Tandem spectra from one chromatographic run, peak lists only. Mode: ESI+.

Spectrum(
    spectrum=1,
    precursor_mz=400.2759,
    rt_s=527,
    msms={90.9449: 3, 102.9828: 2, 123.0148: 2, 206.1004: 1, 237.0907: 2, 400.2763: 100}
)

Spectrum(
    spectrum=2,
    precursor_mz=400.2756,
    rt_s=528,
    msms={90.9452: 3, 158.9407: 2, 206.0983: 2, 398.2717: 3, 400.2746: 100}
)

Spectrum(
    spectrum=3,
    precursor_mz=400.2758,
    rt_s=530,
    msms={90.9450: 2, 206.0973: 2, 400.2755: 100}
)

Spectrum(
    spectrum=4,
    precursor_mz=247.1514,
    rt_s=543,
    msms={83.0281: 4, 107.0313: 10, 124.0605: 100, 125.0655: 7, 148.0624: 17, 149.0665: 3, 165.0920: 11}
)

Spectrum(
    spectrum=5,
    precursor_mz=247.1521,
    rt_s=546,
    msms={83.0277: 6, 107.0317: 6, 124.0606: 100, 125.0648: 6, 148.0626: 23, 150.0668: 3, 165.0927: 15, 189.0938: 4}
)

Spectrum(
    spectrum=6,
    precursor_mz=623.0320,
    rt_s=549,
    msms={289.9313: 6, 331.9439: 12, 351.9511: 9, 393.9650: 21, 413.9721: 14, 415.9659: 11, 455.9827: 19, 457.9803: 5, 475.9907: 21, 477.9854: 36, 540.0037: 97, 541.0090: 11, 558.0142: 32, 623.0317: 100}
)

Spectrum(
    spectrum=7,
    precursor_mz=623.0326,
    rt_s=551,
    msms={269.9239: 6, 289.9337: 9, 331.9444: 13, 351.9517: 8, 393.9638: 20, 413.9703: 16, 415.9667: 17, 455.9820: 17, 475.9894: 27, 477.9857: 41, 540.0041: 92, 541.0042: 13, 558.0140: 36, 623.0322: 100}
)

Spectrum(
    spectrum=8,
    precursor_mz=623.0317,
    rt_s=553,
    msms={269.9228: 6, 331.9427: 10, 351.9498: 6, 393.9641: 24, 413.9731: 12, 415.9648: 11, 455.9830: 17, 457.9826: 7, 475.9906: 21, 477.9862: 31, 540.0038: 85, 541.0058: 10, 558.0143: 32, 623.0306: 100}
)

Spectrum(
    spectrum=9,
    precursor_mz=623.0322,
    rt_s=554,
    msms={331.9435: 11, 351.9519: 6, 373.9541: 6, 393.9634: 16, 413.9716: 13, 415.9655: 14, 455.9835: 15, 457.9766: 7, 475.9908: 21, 477.9848: 38, 540.0039: 84, 541.0081: 9, 558.0150: 28, 623.0313: 100}
)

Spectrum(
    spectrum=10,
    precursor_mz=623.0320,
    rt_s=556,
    msms={289.9319: 7, 331.9434: 13, 351.9498: 8, 393.9639: 24, 413.9712: 14, 415.9665: 14, 455.9832: 16, 457.9785: 7, 475.9889: 23, 477.9861: 40, 540.0035: 100, 541.0074: 10, 558.0162: 31, 623.0330: 99}
)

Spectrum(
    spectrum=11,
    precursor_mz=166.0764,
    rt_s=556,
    msms={107.0318: 16, 123.0523: 5, 124.0615: 100, 125.0413: 6, 125.0641: 12, 148.0627: 5}
)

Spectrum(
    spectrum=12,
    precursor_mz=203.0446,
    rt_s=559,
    msms={84.9062: 5, 159.0730: 6, 160.0787: 5, 163.0101: 21, 163.0814: 6, 164.0156: 7, 188.0212: 25, 201.0303: 5, 203.0447: 100}
)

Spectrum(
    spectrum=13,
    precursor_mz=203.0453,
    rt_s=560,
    msms={96.9071: 11, 114.9213: 8, 122.0458: 5, 159.0703: 11, 163.0057: 8, 169.0538: 7, 170.0639: 9, 188.0208: 21, 201.0293: 6, 203.0440: 100}
)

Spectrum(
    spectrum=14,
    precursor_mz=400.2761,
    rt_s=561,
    msms={90.9457: 7, 184.8681: 5, 400.2763: 100}
)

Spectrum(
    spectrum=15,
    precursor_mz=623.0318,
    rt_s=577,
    msms={289.9309: 7, 331.9441: 12, 351.9509: 9, 393.9632: 21, 413.9708: 15, 415.9662: 14, 455.9831: 21, 457.9785: 6, 475.9897: 22, 477.9852: 39, 540.0034: 94, 541.0057: 10, 558.0154: 30, 623.0319: 100}
)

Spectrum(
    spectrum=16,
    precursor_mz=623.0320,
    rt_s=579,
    msms={289.9315: 5, 331.9443: 11, 351.9511: 8, 393.9635: 19, 413.9706: 12, 415.9665: 12, 455.9836: 17, 457.9789: 5, 475.9898: 20, 477.9854: 33, 540.0039: 84, 541.0062: 9, 558.0151: 29, 623.0319: 100}
)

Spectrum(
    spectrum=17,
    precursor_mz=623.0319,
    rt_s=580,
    msms={289.9310: 6, 331.9440: 12, 351.9521: 9, 393.9636: 22, 413.9704: 15, 415.9661: 13, 455.9829: 17, 457.9787: 6, 475.9901: 21, 477.9856: 37, 540.0041: 93, 541.0071: 11, 558.0150: 30, 623.0314: 100}
)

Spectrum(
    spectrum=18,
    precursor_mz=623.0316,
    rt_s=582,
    msms={289.9302: 6, 331.9432: 11, 351.9514: 8, 393.9635: 21, 413.9708: 12, 415.9660: 12, 455.9830: 18, 457.9797: 6, 475.9896: 20, 477.9859: 35, 540.0039: 87, 541.0060: 10, 558.0159: 29, 623.0317: 100}
)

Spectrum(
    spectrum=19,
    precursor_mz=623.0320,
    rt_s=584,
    msms={289.9302: 7, 331.9434: 10, 351.9509: 7, 393.9638: 19, 413.9714: 12, 415.9658: 11, 455.9824: 17, 457.9792: 6, 475.9895: 19, 477.9851: 32, 540.0037: 82, 541.0060: 11, 558.0156: 27, 623.0319: 100}
)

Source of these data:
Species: Lyngbya sp.
MS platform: impact HD
Setting: Papua New Guinea
Material: cyanobacterial biomass
Shrimp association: shrimp
Extract: dichloromethane-methanol (2:1)
Latitude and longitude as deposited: 4.27 S, 152.34 E
Study: Moorena bouillonii extracts
Accession: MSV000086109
